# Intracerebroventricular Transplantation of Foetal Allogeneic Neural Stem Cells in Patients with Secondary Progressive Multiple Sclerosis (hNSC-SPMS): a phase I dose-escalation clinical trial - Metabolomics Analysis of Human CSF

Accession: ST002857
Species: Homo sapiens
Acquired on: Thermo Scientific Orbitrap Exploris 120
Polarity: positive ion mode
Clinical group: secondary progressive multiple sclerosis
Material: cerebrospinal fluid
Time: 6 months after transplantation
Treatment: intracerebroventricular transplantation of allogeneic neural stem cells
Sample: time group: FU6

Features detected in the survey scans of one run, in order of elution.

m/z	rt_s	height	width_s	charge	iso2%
110.5218	66	5.7e4	2	-	-
204.0267	67	1.0e5	8	-	-
149.0449	67	1.0e5	56	-	-
230.9848	67	4.9e4	6	-	-
217.9566	67	2.5e5	7	-	-
99.0139	67	2.0e5	4	-	-
250.9907	67	8.0e4	8	-	-
207.9723	67	6.5e4	6	-	-
230.9883	67	5.3e4	5	-	-
204.9852	68	1.3e5	6	-	-
194.0424	68	5.5e4	8	-	-
233.9798	68	5.3e4	7	-	-
176.0318	68	5.3e4	6	-	-
465.1271	68	1.9e5	59	-	-
209.9641	68	1.0e5	7	-	-
90.0085	68	9.6e4	4	-	-
189.9617	69	9.0e4	7	-	-
110.5219	69	8.0e4	3	-	-
101.5089	69	1.1e5	51	-	-
90.0085	69	9.7e4	3	-	-
116.0528	70	2.0e5	8	-	-
554.1762	70	1.7e5	62	-	-
112.5198	70	5.0e4	4	-	-
259.1540	70	5.8e4	65	-	-
154.9669	70	5.7e4	53	-	-
119.5280	70	7.8e4	50	-	-
555.1763	70	6.9e4	61	-	-
91.0276	71	6.0e4	47	-	-
90.0084	72	8.8e4	1	-	-
344.2149	72	6.7e4	65	-	-
155.0028	72	5.3e4	6	-	-
99.0138	72	1.9e5	2	-	-
216.0689	73	5.1e5	6	1	-
100.0113	73	6.3e5	62	-	-
90.0085	73	8.8e4	2	-	-
147.0553	74	1.0e5	5	-	-
110.5219	74	9.0e4	5	-	-
466.1271	75	5.2e4	35	-	-
99.0139	75	2.0e5	7	-	-
101.0599	76	5.3e4	4	-	-
467.8014	76	5.8e4	53	-	-
327.2531	76	5.2e4	65	-	-
90.0085	76	9.2e4	2	-	-
91.0060	77	1.6e5	53	-	-
143.0396	78	8.6e4	40	-	-
90.0085	78	9.2e4	2	-	-
110.5218	78	6.6e4	4	-	-
79.0179	79	2.7e5	52	-	-
101.0963	79	1.3e5	51	-	-
367.1500	79	1.2e5	9	-	-
110.5218	79	7.2e4	2	-	-
90.5260	80	8.9e5	58	-	-
148.9770	80	3.8e5	44	-	-
90.5071	81	3.9e5	58	-	-
281.2475	81	8.9e4	59	-	-
176.0134	82	8.4e4	47	-	-
99.0138	82	1.8e5	2	-	-
87.0806	82	2.0e5	51	-	-
114.9717	82	1.9e5	51	-	-
70.0125	82	1.6e5	48	-	-
108.5177	82	9.7e4	58	-	-
90.0084	82	7.9e4	3	-	-
100.5101	83	7.8e5	61	-	-
130.9665	83	3.5e5	45	-	-
110.5218	83	5.7e4	2	-	-
262.0922	83	9.5e4	12	-	-
99.0138	84	1.8e5	4	-	-
120.0237	84	6.3e4	28	-	-
113.5281	84	5.1e4	9	-	-
90.0085	84	9.2e4	3	-	-
171.9930	84	5.0e5	47	-	-
158.0029	84	4.0e5	50	-	-
81.5206	84	3.8e5	45	-	-
224.0632	84	1.2e5	67	-	-
159.9647	84	9.6e4	46	-	-
239.2370	84	8.6e4	57	-	-
84.0809	84	1.2e5	20	-	-
130.0081	84	6.9e4	47	-	-
131.9744	85	1.2e5	54	-	-
177.9671	85	4.9e4	38	-	-
159.9618	85	6.6e4	44	-	-
110.5218	86	6.9e4	3	-	-
125.9864	86	7.4e4	60	-	-
99.5313	87	1.3e5	54	-	-
87.0041	87	1.9e5	54	-	-
120.0809	87	6.4e5	15	1	-
99.0139	87	2.1e5	4	-	-
167.9634	87	8.6e4	48	-	-
156.9660	89	1.8e5	46	-	-
182.9851	89	4.0e5	60	-	-
112.5279	89	8.3e4	41	-	-
153.9485	90	8.2e4	50	-	-
141.9586	90	4.4e5	60	-	-
167.0554	90	1.7e5	57	-	-
110.5218	90	5.5e4	3	-	-
148.0185	90	5.2e4	32	-	-
90.0085	91	1.0e5	6	-	-
265.2526	91	4.9e4	56	-	-
149.9529	91	1.8e5	54	-	-
266.8835	91	9.5e4	12	-	-
292.3757	92	1.2e5	20	-	-
101.0118	92	5.6e4	3	-	-
176.9719	92	6.0e5	46	1	-
200.9723	92	1.7e5	53	-	-
146.0529	92	6.8e4	56	-	-
99.0138	93	1.8e5	2	-	-
255.3755	94	6.9e4	14	-	-
100.0759	95	3.4e5	31	-	-
90.0085	95	8.1e4	2	-	-
110.5219	96	6.5e4	4	-	-
99.0139	96	1.7e5	4	-	-
299.0792	96	5.2e4	55	-	-
112.5198	97	5.0e4	4	-	-
110.5219	99	5.4e4	3	-	-
303.8838	101	1.5e5	32	-	-
90.0085	101	7.1e4	5	-	-
99.0139	101	1.6e5	5	-	-
184.9609	101	6.5e4	38	-	-
275.8888	102	9.7e4	45	-	-
283.2632	102	1.8e5	66	-	-
110.5218	102	5.2e4	2	-	-
194.1176	103	1.3e5	2	-	-
187.9596	103	4.9e4	22	-	-
240.1806	104	1.9e5	2	-	-
204.9668	104	1.2e5	38	-	-
236.9387	104	5.3e4	35	-	-
247.1665	104	1.2e5	1	-	-
252.0727	104	2.4e5	1	-	-
220.1179	104	1.5e5	2	-	-
406.0969	104	9.7e4	1	-	-
173.0784	104	8.5e4	1	-	-
233.0996	104	8.3e4	2	-	-
312.1302	104	7.2e4	1	-	-
99.0138	105	1.5e5	3	-	-
156.0422	105	5.2e4	14	-	-
232.1543	105	2.5e5	2	-	-
187.1441	105	1.0e5	1	-	-
166.0863	105	1.0e5	4	-	-
219.1069	106	4.7e5	1	-	-
277.1258	106	3.8e5	1	-	-
159.0258	106	8.4e4	1	-	-
112.5197	106	4.9e4	6	-	-
173.1285	106	4.6e5	1	1	-
247.1153	106	1.9e5	1	-	-
166.0839	106	1.3e5	3	-	-
195.1104	106	9.3e4	1	-	-
247.1289	106	2.6e5	1	-	-
174.1125	106	8.0e4	1	-	-
229.1547	106	6.4e4	1	-	-
110.5218	106	1.2e5	4	-	-
259.0138	106	8.6e4	2	-	-
258.2177	106	7.4e4	2	-	-
316.1967	106	6.7e4	2	-	-
196.0969	106	6.4e4	2	-	-
275.1101	107	2.9e5	1	-	-
223.9884	107	1.8e5	54	-	-
277.1048	107	1.8e5	1	-	-
321.1520	107	1.6e5	1	-	-
146.1176	107	1.5e5	1	-	-
253.2162	107	1.4e5	68	-	-
133.0861	107	9.8e4	1	-	-
269.1384	107	8.6e4	67	-	-
101.0599	107	6.6e4	2	-	-
176.0739	107	5.7e4	1	-	-
137.0962	107	3.6e5	1	-	-
159.0917	107	3.5e5	1	-	-
154.9903	107	3.3e5	6	-	-
187.0941	107	3.1e5	1	-	-
877.7704	107	2.9e5	1	-	-
880.4358	107	2.5e5	1	-	-
155.1067	107	2.3e5	1	-	-
146.0601	107	2.2e5	1	-	-
192.0995	107	2.2e5	1	-	-
152.1070	107	2.1e5	1	-	-
227.0791	107	1.6e5	1	-	-
99.0138	107	1.6e5	2	-	-
201.0734	107	1.6e5	1	-	-
136.1122	107	1.2e5	3	-	-
165.1121	107	9.3e4	1	-	-
229.1046	107	8.6e4	1	-	-
103.9556	107	7.0e4	3	-	-
178.9907	107	6.4e4	2	-	-
257.1471	107	6.0e4	4	-	-
213.0758	107	5.9e4	65	-	-
147.0309	107	4.9e4	5	-	-
140.0683	107	5.7e5	2	-	-
182.0691	107	5.0e5	1	-	-
271.2268	107	4.1e5	68	-	-
199.9879	107	4.1e5	45	-	-
291.1414	107	3.3e5	1	-	-
149.9560	107	2.6e5	29	-	-
114.0735	107	1.6e5	52	-	-
880.2678	107	1.6e5	1	-	-
115.9643	107	1.4e5	5	-	-
163.0342	107	1.2e5	2	-	-
124.0394	107	8.4e4	58	-	-
144.1020	107	7.5e4	5	-	-
521.1356	107	7.5e4	67	-	-
213.1233	107	7.1e4	2	-	-
142.0863	107	5.5e4	3	-	-
171.1129	107	5.2e4	2	-	-
195.1128	107	8.9e5	1	-	-
328.2331	107	5.7e5	1	-	-
113.9639	107	5.3e5	54	-	-
203.0540	107	3.3e5	1	-	-
190.9793	107	2.4e5	32	-	-
215.0889	107	2.3e5	1	-	-
244.1544	107	2.3e5	1	-	-
121.9663	107	2.2e5	3	-	-
115.0755	107	1.4e5	1	-	-
508.9606	107	1.3e5	1	-	-
84.0809	107	1.2e5	1	-	-
151.9497	107	1.2e5	46	-	-
83.0604	107	1.2e5	2	-	-
156.9906	107	1.1e5	7	-	-
273.0969	107	1.0e5	67	-	-
88.0758	107	8.1e4	1	-	-
174.0291	107	8.0e4	3	-	-
117.9597	107	7.1e4	6	-	-
76.0393	107	6.7e4	2	-	-
159.0651	107	6.2e4	3	-	-
227.0890	107	6.1e4	1	-	-
129.0548	107	5.8e4	5	-	-
141.0911	107	5.7e4	3	-	-
87.0918	107	5.7e4	2	-	-
158.0964	108	4.3e5	1	-	-
197.1285	108	2.8e5	2	-	-
295.1289	108	2.7e5	1	-	-
319.1363	108	2.4e5	1	-	-
210.1099	108	1.2e5	2	-	-
123.9645	108	1.1e5	3	-	-
195.9934	108	9.5e4	51	-	-
90.0085	108	8.9e4	2	-	-
227.9828	108	6.7e4	10	-	-
157.9885	108	6.6e4	4	-	-
169.0859	108	6.1e4	11	-	-
155.0703	108	5.5e4	28	-	-
113.0599	108	5.3e4	2	-	-
183.0991	108	4.7e5	1	-	-
201.1097	108	1.5e5	1	-	-
143.1067	108	1.4e5	1	-	-
303.9992	108	1.4e5	1	-	-
150.1278	108	1.4e5	1	-	-
185.0784	108	9.0e4	1	-	-
160.0964	108	5.9e4	2	-	-
187.0965	108	5.3e4	3	-	-
247.1441	108	7.0e5	1	-	-
246.1700	108	5.7e5	1	-	-
157.0836	108	4.6e5	1	-	-
158.1176	108	3.4e5	1	-	-
269.1261	108	3.0e5	1	-	-
199.0941	108	2.7e5	1	-	-
180.0995	108	2.4e5	1	-	-
225.1097	108	1.9e5	2	-	-
135.1017	108	9.7e4	1	-	-
255.1566	108	9.2e4	1	-	-
358.2072	108	8.0e4	1	-	-
273.1308	108	6.4e4	2	-	-
112.5197	109	6.9e4	2	-	-
245.0996	109	6.9e5	1	-	-
432.2804	109	5.9e5	1	-	-
955.1933	109	5.8e5	1	-	-
890.3136	109	3.7e5	1	-	-
90.0084	109	6.8e4	1	-	-
837.4852	109	6.6e4	2	-	-
835.8573	109	4.8e5	1	-	-
892.5133	109	2.5e5	1	3	-
836.9817	109	1.8e5	1	-	-
892.5798	109	1.7e5	2	-	-
787.8065	109	1.5e5	1	-	-
893.7803	109	1.2e5	1	-	-
837.1072	109	9.2e4	1	-	-
957.4771	109	9.2e4	1	-	-
275.1466	109	6.2e5	1	-	-
253.1646	109	2.8e5	2	-	-
957.6220	109	6.5e4	1	-	-
956.0489	109	6.0e4	1	-	-
266.1652	110	1.0e5	2	-	-
957.5495	110	8.4e4	1	-	-
289.1259	110	9.1e5	1	-	-
114.0915	110	9.1e5	1	-	-
319.1728	110	6.3e5	1	-	-
381.7266	110	5.7e5	1	-	-
265.1184	110	4.4e5	1	-	-
284.1705	110	4.2e5	1	-	-
362.2224	110	3.5e5	1	-	-
201.1100	110	2.3e5	1	-	-
737.6207	110	9.0e4	1	-	-
243.1203	110	8.4e5	1	-	-
303.1416	110	4.0e5	1	-	-
110.5218	110	2.6e5	3	-	-
459.2568	110	2.3e5	2	-	-
253.1409	110	1.7e5	3	-	-
171.9930	110	1.6e5	4	-	-
386.2387	110	9.7e4	1	-	-
213.0749	110	9.3e4	2	-	-
130.9666	110	7.3e4	2	-	-
331.2844	110	8.0e5	19	-	-
118.0864	110	7.2e5	13	-	-
186.9562	110	3.6e5	4	-	-
211.1304	110	3.5e5	1	-	-
95.0605	110	3.1e5	4	-	-
181.0720	110	3.1e5	5	-	-
171.1380	110	2.9e5	2	-	-
127.0391	110	2.7e5	10	-	-
100.0759	110	2.5e5	12	-	-
199.9879	110	2.4e5	5	-	-
141.0911	110	2.4e5	1	-	-
223.0940	110	2.1e5	1	-	-
176.9719	110	1.8e5	2	-	-
255.2319	110	1.7e5	13	-	-
183.1016	110	1.7e5	2	-	-
149.9529	110	1.6e5	5	-	-
121.0650	110	1.5e5	6	-	-
239.1755	110	1.1e5	1	-	-
151.9497	110	9.0e4	6	-	-
155.0703	110	8.1e4	8	-	-
200.9724	110	7.3e4	15	-	-
269.1381	110	7.3e4	2	-	-
145.0496	111	4.4e5	8	-	-
213.1096	111	3.9e5	1	-	-
115.0756	111	2.9e5	1	-	-
101.0600	111	2.0e5	2	-	-
347.1678	111	2.0e5	1	-	-
342.2123	111	1.2e5	1	-	-
283.1880	111	1.1e5	2	-	-
187.0965	111	8.1e4	5	-	-
156.1019	111	5.7e5	1	-	-
385.2197	111	5.2e5	1	-	-
259.1152	111	5.0e5	1	-	-
363.2378	111	4.4e5	1	-	-
313.2738	111	3.5e5	16	1	-
94.0452	111	3.1e5	10	-	-
257.0995	111	2.8e5	1	-	-
269.1723	111	2.8e5	1	-	-
99.0138	111	2.2e5	5	-	-
111.5221	111	2.0e5	17	-	-
169.0845	111	1.6e5	1	-	-
90.0082	111	1.2e5	3	-	-
255.1202	111	8.8e4	3	-	-
281.2475	111	7.8e4	12	-	-
139.0755	111	7.1e4	2	-	-
84.0808	111	5.8e4	1	-	-
178.9907	111	5.4e4	2	-	-
278.2115	111	6.7e5	1	-	-
213.1418	111	6.6e5	2	-	-
259.1515	111	5.5e5	1	-	-
268.1755	111	5.0e5	1	-	-
267.1803	111	4.7e5	1	-	-
252.1570	111	4.0e5	2	-	-
308.9782	111	3.2e5	1	-	-
212.1645	111	1.9e5	1	-	-
332.2877	111	1.8e5	13	-	-
238.1413	111	1.6e5	2	-	-
77.9988	111	1.4e5	13	-	-
113.0963	111	1.3e5	1	-	-
251.1489	111	1.2e5	1	-	-
255.1565	111	1.2e5	2	-	-
157.0860	111	8.5e4	3	-	-
389.1119	111	8.5e4	15	-	-
152.0473	111	7.9e4	8	-	-
166.0863	111	5.9e4	7	-	-
327.2530	111	5.7e4	19	-	-
480.1574	111	5.2e4	20	-	-
190.9794	111	2.6e5	7	-	-
102.0916	111	1.2e5	2	-	-
185.0798	111	1.1e5	2	-	-
169.0858	111	9.8e4	2	-	-
448.2907	111	8.8e4	5	-	-
112.5193	111	8.5e4	4	-	-
195.0994	111	8.0e4	4	-	-
267.1565	111	7.3e4	2	-	-
153.9485	111	6.5e4	5	-	-
129.0547	111	5.5e4	2	-	-
317.1571	112	2.8e5	1	-	-
98.0138	112	2.4e5	65	-	-
345.2272	112	2.2e5	1	-	-
237.1096	112	1.2e5	4	-	-
87.0041	112	6.2e4	10	-	-
235.0708	112	5.5e5	1	-	-
102.0341	112	4.2e5	8	-	-
257.1681	112	1.5e5	2	-	-
194.9751	112	1.0e5	8	-	-
767.0924	112	7.4e4	4	-	-
295.1152	112	6.4e4	2	-	-
174.1124	112	6.4e4	1	-	-
486.1124	112	5.8e4	1	-	-
123.0806	112	1.8e5	1	-	-
102.5094	112	1.8e5	7	-	-
254.1362	112	1.4e5	2	-	-
209.1146	112	1.0e5	4	-	-
110.0603	112	8.7e4	2	-	-
253.1045	112	7.1e4	1	-	-
400.2543	113	5.4e5	1	-	-
361.1834	113	4.0e5	1	-	-
245.1360	113	3.5e5	1	-	-
359.3156	113	1.6e5	20	-	-
89.0084	113	1.3e5	59	-	-
299.1489	113	7.4e4	1	-	-
199.1805	113	6.2e4	15	-	-
